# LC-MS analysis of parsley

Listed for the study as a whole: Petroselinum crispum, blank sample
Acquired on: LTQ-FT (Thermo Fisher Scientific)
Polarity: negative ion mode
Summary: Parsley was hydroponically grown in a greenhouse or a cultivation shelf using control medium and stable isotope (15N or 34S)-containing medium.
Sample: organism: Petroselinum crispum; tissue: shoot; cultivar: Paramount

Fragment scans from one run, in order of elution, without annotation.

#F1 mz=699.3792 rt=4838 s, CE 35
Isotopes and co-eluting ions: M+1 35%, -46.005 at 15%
m/z	RelativeIntensity
397.149	42
631.547	44
632.365	49
654.215	999
654.953	39

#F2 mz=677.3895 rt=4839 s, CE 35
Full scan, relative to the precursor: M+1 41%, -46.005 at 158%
m/z	RelativeIntensity
205.248	717
321.143	515
332.787	275
367.021	220
401.359	593
403.468	92
449.493	117
451.252	167
459.196	159
469.267	392
503.216	166
541.445	292
593.114	621
613.577	332
630.594	316
631.217	244
633.219	905
635.302	75
654.170	999
659.398	926

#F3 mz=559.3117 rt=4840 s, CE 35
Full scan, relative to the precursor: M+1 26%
m/z	RelativeIntensity
253.156	110
277.311	926
513.105	999

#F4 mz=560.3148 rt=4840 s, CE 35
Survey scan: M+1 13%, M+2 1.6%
m/z	RelativeIntensity
253.244	106
254.110	33
277.323	550
513.298	291
514.165	999

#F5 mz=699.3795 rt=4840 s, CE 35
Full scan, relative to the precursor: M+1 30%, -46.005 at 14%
m/z	RelativeIntensity
397.291	21
631.549	26
632.384	90
653.497	109
654.377	999

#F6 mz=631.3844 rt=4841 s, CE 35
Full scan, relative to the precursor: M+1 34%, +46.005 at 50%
m/z	RelativeIntensity
453.388	110
455.443	999
483.688	63
509.547	575
511.511	76
527.512	169
533.386	55
551.559	43
555.552	667
556.295	21
571.419	84
593.200	34
599.059	23
613.501	495
616.385	30

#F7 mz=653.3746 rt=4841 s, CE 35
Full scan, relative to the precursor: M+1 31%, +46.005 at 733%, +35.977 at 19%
m/z	RelativeIntensity
235.113	61
286.989	58
305.237	74
397.200	999
415.316	348
607.556	23
617.194	45

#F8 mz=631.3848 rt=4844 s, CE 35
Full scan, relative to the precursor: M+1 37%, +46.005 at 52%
m/z	RelativeIntensity
263.291	26
453.348	91
455.451	999
483.396	38
509.551	501
511.311	64
513.252	23
527.478	100
551.552	55
555.560	442
563.361	33
571.278	44
613.411	370

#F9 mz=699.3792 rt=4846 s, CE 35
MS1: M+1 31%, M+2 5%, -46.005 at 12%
m/z	RelativeIntensity
397.201	45
398.213	56
621.558	39
633.346	34
653.138	151
654.388	242
655.378	999
683.694	59
685.739	30

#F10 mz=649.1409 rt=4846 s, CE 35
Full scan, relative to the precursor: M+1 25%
m/z	RelativeIntensity
263.069	49
308.142	22
321.202	29
351.330	31
399.044	61
417.249	82
419.367	21
447.212	31
605.339	999
630.597	69
631.571	90

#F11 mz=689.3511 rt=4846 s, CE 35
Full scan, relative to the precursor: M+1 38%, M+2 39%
m/z	RelativeIntensity
201.228	26
235.274	22
287.070	38
397.089	999
415.285	265
511.556	34
548.903	30
573.537	34
574.602	37
580.532	46
601.623	25
605.215	42
631.243	32
642.555	128
645.472	117
647.561	78
649.335	47
652.665	115
653.356	611
671.265	93
672.199	55

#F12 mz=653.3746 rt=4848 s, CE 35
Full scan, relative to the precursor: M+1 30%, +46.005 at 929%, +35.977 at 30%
m/z	RelativeIntensity
235.221	55
236.128	29
245.045	41
255.152	22
255.978	20
287.320	25
288.221	28
305.102	62
306.147	71
371.379	29
397.204	999
398.237	863
399.159	22
415.198	345
416.307	363
428.415	50
564.249	46
570.355	21
608.332	199
618.278	40
625.149	69

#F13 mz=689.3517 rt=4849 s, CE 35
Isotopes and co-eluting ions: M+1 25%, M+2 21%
m/z	RelativeIntensity
219.069	21
286.978	54
305.210	77
330.216	23
397.195	999
415.197	317
475.992	20
509.083	45
517.757	21
519.626	27
575.493	52
601.539	32
605.361	80
613.244	55
615.087	21
621.028	43
626.229	25
627.279	36
630.889	21
643.059	108
643.939	21
653.206	752
656.602	20
671.087	68

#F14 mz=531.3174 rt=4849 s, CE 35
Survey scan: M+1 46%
m/z	RelativeIntensity
191.173	72
207.166	666
243.019	129
249.277	183
275.692	72
281.128	72
295.280	702
298.946	70
310.089	108
320.946	106
327.722	69
331.156	81
409.120	170
415.279	108
435.234	156
439.237	108
447.416	116
455.372	105
457.137	195
484.940	280
485.563	129
487.135	136
492.968	78
494.493	103
495.370	91
496.274	999
512.721	195
513.897	145

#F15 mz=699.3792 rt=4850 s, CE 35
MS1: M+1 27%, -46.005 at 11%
m/z	RelativeIntensity
323.317	27
398.274	35
571.146	25
653.754	41
655.143	999
683.276	28
685.189	21

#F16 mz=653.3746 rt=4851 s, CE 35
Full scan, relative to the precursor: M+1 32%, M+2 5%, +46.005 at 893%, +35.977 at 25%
m/z	RelativeIntensity
235.061	92
236.129	20
252.824	35
287.192	33
305.080	129
306.252	39
397.253	999
398.227	727
415.179	531
416.312	329
608.531	202
618.236	42
623.167	22

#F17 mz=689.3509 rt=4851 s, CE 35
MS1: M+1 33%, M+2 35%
m/z	RelativeIntensity
235.255	48
251.260	25
303.138	25
305.077	53
397.308	999
415.145	417
418.305	62
463.557	54
522.514	23
543.368	43
557.333	28
581.192	72
610.138	21
618.150	20
642.756	41
645.199	243
647.243	26
653.322	479
671.783	38

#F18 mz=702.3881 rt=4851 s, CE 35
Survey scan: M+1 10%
m/z	RelativeIntensity
295.325	91
344.128	77
400.138	100
417.415	109
423.039	28
425.928	28
445.763	84
447.461	29
448.996	115
464.262	198
495.173	183
511.246	41
577.311	30
594.569	185
616.965	68
618.087	236
620.585	73
629.278	53
638.413	317
642.462	41
654.373	189
655.610	891
656.408	999
658.183	79
666.730	29
683.664	297
684.359	124
685.724	535

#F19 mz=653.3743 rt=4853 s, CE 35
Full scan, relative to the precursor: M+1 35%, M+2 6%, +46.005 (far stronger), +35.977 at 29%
m/z	RelativeIntensity
234.995	81
236.094	31
287.066	38
288.026	28
305.139	104
306.239	27
323.224	41
397.183	999
398.297	698
415.225	269
416.348	178
570.227	68
608.410	70
611.698	22
635.613	22

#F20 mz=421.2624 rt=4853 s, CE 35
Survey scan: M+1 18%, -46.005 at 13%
m/z	RelativeIntensity
144.879	25
152.978	57
174.902	56
179.221	31
227.275	36
229.269	45
241.193	30
243.190	33
255.864	35
273.066	26
291.132	31
317.222	25
321.305	59
324.314	32
325.342	382
329.141	30
339.205	136
341.297	102
343.226	23
347.182	49
354.999	34
357.364	999
359.315	105
374.989	274
376.258	36
378.264	100
386.079	32
403.383	281

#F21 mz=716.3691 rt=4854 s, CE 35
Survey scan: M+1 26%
m/z	RelativeIntensity
265.203	293
309.310	88
340.136	267
397.233	230
448.464	118
461.257	114
462.444	171
484.441	99
490.375	210
526.297	185
536.450	553
538.675	78
563.292	129
569.471	212
585.539	201
594.817	745
614.928	78
629.514	999
632.405	273
668.989	241
669.821	147
670.588	309
672.544	783
676.354	519
694.113	205
697.421	272
698.253	680
714.771	275

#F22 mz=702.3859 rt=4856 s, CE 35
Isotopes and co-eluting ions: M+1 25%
m/z	RelativeIntensity
260.160	81
287.143	24
399.244	82
429.305	26
447.269	65
456.913	65
464.297	102
537.607	57
564.239	71
584.062	44
588.300	21
616.442	24
618.236	38
620.586	22
630.168	31
634.260	30
655.475	200
656.135	999
658.317	180
666.373	52
679.925	52
681.925	73
684.276	314

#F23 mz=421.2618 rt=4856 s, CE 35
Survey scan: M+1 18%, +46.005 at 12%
m/z	RelativeIntensity
170.844	43
281.005	74
283.282	37
286.994	27
291.151	121
305.048	34
307.116	99
309.084	40
321.290	54
329.290	28
333.190	83
336.923	37
339.305	579
341.107	91
343.284	68
357.402	999
362.985	27
375.039	469
377.229	83
384.938	35
386.405	70
387.303	22
401.279	32
403.160	49
404.041	33
405.289	83

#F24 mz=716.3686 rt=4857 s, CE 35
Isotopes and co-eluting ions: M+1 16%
m/z	RelativeIntensity
305.347	215
337.403	491
375.208	124
387.427	62
468.437	195
478.899	109
494.239	140
543.428	278
551.633	525
553.540	299
560.364	143
562.738	164
569.555	454
631.878	721
632.526	156
647.450	147
648.106	162
654.872	285
660.838	187
671.916	432
678.686	163
679.547	270
680.528	175
693.391	494
697.648	999
699.037	142
700.754	206

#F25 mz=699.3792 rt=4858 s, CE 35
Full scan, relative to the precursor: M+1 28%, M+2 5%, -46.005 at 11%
m/z	RelativeIntensity
397.264	61
653.269	999

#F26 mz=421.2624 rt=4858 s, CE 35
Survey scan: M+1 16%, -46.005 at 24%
m/z	RelativeIntensity
154.950	34
213.215	24
231.207	69
233.101	45
280.030	24
323.221	41
325.279	384
339.342	327
341.402	140
353.818	32
357.303	999
374.987	312
377.333	209
385.965	48
393.207	64
403.172	303
406.141	21
411.740	80

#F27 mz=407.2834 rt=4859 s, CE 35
m/z	RelativeIntensity
311.076	28
325.293	22
343.345	73
361.272	45
389.343	999

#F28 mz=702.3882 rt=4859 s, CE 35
m/z	RelativeIntensity
309.367	71
344.191	28
353.052	108
397.055	38
417.404	32
437.295	47
442.454	97
445.713	123
448.319	125
489.209	92
530.091	35
530.719	51
566.444	56
616.261	167
619.885	208
634.507	64
638.374	37
655.434	135
656.372	999
657.860	33
664.645	106
666.394	74
683.942	189
685.890	357
687.035	66
693.511	146
700.211	21

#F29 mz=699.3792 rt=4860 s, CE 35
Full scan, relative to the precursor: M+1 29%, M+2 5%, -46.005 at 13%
m/z	RelativeIntensity
397.229	84
653.284	999

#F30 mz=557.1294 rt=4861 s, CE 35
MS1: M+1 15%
m/z	RelativeIntensity
314.937	39
330.056	27
349.078	23
453.008	35
494.806	26
510.374	34
511.461	35
513.176	999
527.632	30
538.725	27

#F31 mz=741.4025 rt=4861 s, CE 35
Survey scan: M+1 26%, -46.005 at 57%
m/z	RelativeIntensity
207.103	81
275.075	150
503.697	120
505.433	540
547.090	999
556.215	80
567.619	223
597.260	68
598.639	105
601.041	81
606.819	125
637.556	259
653.239	273
657.034	71
667.419	113
673.572	91
679.361	350
684.035	68
688.404	291
695.424	386
697.901	82
701.980	104
705.303	68
722.315	581
723.393	228
732.524	97
736.200	122
737.987	74

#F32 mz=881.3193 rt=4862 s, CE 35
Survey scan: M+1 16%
m/z	RelativeIntensity
339.309	94
555.340	278
559.421	193
581.060	167
587.317	818
605.109	382
662.139	75
693.005	113
697.560	158
707.947	217
719.756	113
745.664	148
746.386	399
755.496	153
756.616	38
791.267	127
837.624	52
838.911	233
844.305	999
862.842	376
863.768	329
865.536	491
866.625	240
876.485	622

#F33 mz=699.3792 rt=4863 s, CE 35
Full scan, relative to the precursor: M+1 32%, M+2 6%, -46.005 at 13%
m/z	RelativeIntensity
397.280	72
653.216	999

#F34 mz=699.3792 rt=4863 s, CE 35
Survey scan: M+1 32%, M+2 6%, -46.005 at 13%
m/z	RelativeIntensity
397.293	22
416.377	20
654.221	999
656.588	28
664.274	23
682.145	35

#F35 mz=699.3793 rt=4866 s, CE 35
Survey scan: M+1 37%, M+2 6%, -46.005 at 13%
m/z	RelativeIntensity
397.291	25
398.308	39
465.398	26
654.202	999
658.677	38
660.230	31
669.318	31
683.044	21
683.797	34

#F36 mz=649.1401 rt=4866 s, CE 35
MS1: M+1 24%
m/z	RelativeIntensity
273.171	33
277.898	36
321.024	21
353.426	23
404.475	23
448.747	20
475.046	25
505.452	38
525.356	28
527.291	28
533.330	21
555.625	26
561.348	21
562.968	42
577.267	27
586.427	36
594.700	35
603.034	30
605.264	999
617.512	89
622.129	44
630.440	58
631.464	146

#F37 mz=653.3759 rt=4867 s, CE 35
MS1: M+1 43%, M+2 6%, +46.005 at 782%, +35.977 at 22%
m/z	RelativeIntensity
194.141	22
235.138	41
272.890	34
278.859	20
287.022	23
305.100	54
397.215	999
415.249	216
447.035	20
549.727	33
560.672	42
563.348	38
571.370	41
576.784	27
577.433	30
585.343	49
605.538	35
621.249	29
633.122	37
634.951	64
636.544	33
639.391	31

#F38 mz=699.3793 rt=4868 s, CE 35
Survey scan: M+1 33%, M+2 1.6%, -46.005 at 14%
m/z	RelativeIntensity
394.096	23
461.535	25
568.284	40
578.205	51
653.211	177
654.378	999
655.612	71
668.786	39
684.277	35

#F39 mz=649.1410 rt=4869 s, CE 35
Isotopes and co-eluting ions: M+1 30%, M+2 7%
m/z	RelativeIntensity
206.952	36
444.381	35
476.209	41
481.340	55
495.385	50
565.144	30
574.262	48
598.007	30
602.821	148
603.555	34
605.270	999
621.389	26
631.210	68
633.934	33
639.963	79

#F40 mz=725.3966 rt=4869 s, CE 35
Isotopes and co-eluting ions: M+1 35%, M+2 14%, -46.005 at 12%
m/z	RelativeIntensity
239.087	43
325.131	24
333.245	25
425.088	20
440.518	71
443.532	22
458.181	21
473.111	59
493.048	21
497.341	35
519.210	27
527.424	24
531.120	63
531.800	30
536.485	48
563.174	80
598.197	60
637.506	22
663.775	22
666.313	34
679.159	999
680.835	42
683.610	111
701.547	41
703.441	36
707.376	200

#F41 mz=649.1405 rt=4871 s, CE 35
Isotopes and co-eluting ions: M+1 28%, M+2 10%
m/z	RelativeIntensity
199.208	51
271.338	65
388.959	40
409.460	56
476.078	40
505.095	27
533.520	62
583.595	43
585.234	40
587.415	64
600.157	56
601.644	57
602.581	139
603.225	141
605.347	999
625.729	112
631.051	151
632.183	41

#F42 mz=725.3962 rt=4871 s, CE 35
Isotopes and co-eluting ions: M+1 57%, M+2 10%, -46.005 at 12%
m/z	RelativeIntensity
278.136	22
397.223	61
431.193	59
519.178	62
521.013	23
531.361	46
573.812	29
651.611	32
677.164	27
679.247	999
679.948	40
693.898	41
696.776	27
701.563	26
706.832	28
707.565	44

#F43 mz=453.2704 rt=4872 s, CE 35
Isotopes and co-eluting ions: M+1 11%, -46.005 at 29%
m/z	RelativeIntensity
407.360	999
435.224	66

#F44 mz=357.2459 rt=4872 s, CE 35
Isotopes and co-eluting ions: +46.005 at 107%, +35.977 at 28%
m/z	RelativeIntensity
171.112	23
187.093	28
215.095	23
229.198	39
255.253	32
257.254	40
271.335	32
283.259	25
285.258	59
295.345	24
297.310	156
310.852	27
313.216	33
323.327	136
339.401	999
341.271	124

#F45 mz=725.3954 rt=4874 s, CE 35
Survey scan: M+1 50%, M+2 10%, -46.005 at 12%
m/z	RelativeIntensity
346.939	29
397.304	23
423.391	26
531.219	168
550.126	32
563.584	30
679.274	999
681.258	23
705.102	26
707.332	79

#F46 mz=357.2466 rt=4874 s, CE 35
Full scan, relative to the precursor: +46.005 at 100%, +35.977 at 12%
m/z	RelativeIntensity
201.118	36
215.161	24
229.136	43
241.201	20
243.037	49
255.198	24
257.221	36
271.341	35
285.326	73
297.261	106
299.348	36
311.232	44
313.206	22
321.386	27
323.268	140
339.277	999
341.281	127

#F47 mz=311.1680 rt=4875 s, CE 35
m/z	RelativeIntensity
139.052	24
155.161	27
169.989	25
171.027	238
182.993	847
183.984	939
185.013	88
187.129	30
195.079	27
197.176	44
201.200	81
211.140	31
225.145	31
227.261	33
239.216	44
247.195	75
265.190	35
267.096	190
275.237	98
283.226	44
293.278	999

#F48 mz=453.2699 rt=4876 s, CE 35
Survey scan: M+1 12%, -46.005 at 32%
m/z	RelativeIntensity
407.361	999
435.108	50

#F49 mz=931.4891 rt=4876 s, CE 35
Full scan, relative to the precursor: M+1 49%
m/z	RelativeIntensity
601.526	202
620.393	153
637.323	230
664.451	140
666.232	87
680.680	227
754.416	197
815.075	223
886.313	471
887.811	109
903.489	202
910.033	54
913.510	109
914.271	401
915.534	999

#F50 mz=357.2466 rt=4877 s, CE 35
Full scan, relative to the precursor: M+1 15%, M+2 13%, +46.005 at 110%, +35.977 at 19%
m/z	RelativeIntensity
213.101	27
229.218	41
243.199	50
257.181	46
271.251	43
273.252	26
285.272	66
295.285	21
297.354	191
299.331	75
311.247	23
315.267	22
323.339	156
338.748	57
339.383	999
341.310	145

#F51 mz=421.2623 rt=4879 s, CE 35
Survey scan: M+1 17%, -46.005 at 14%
m/z	RelativeIntensity
152.910	21
185.108	27
211.178	33
218.994	21
221.051	22
229.018	21
239.007	30
269.181	21
278.054	40
283.178	22
321.376	38
323.355	22
329.310	57
336.705	36
339.281	194
347.033	56
356.222	35
357.326	999
359.913	29
375.142	497
377.037	116
377.735	23
379.325	44
385.286	24
401.373	29
403.319	469
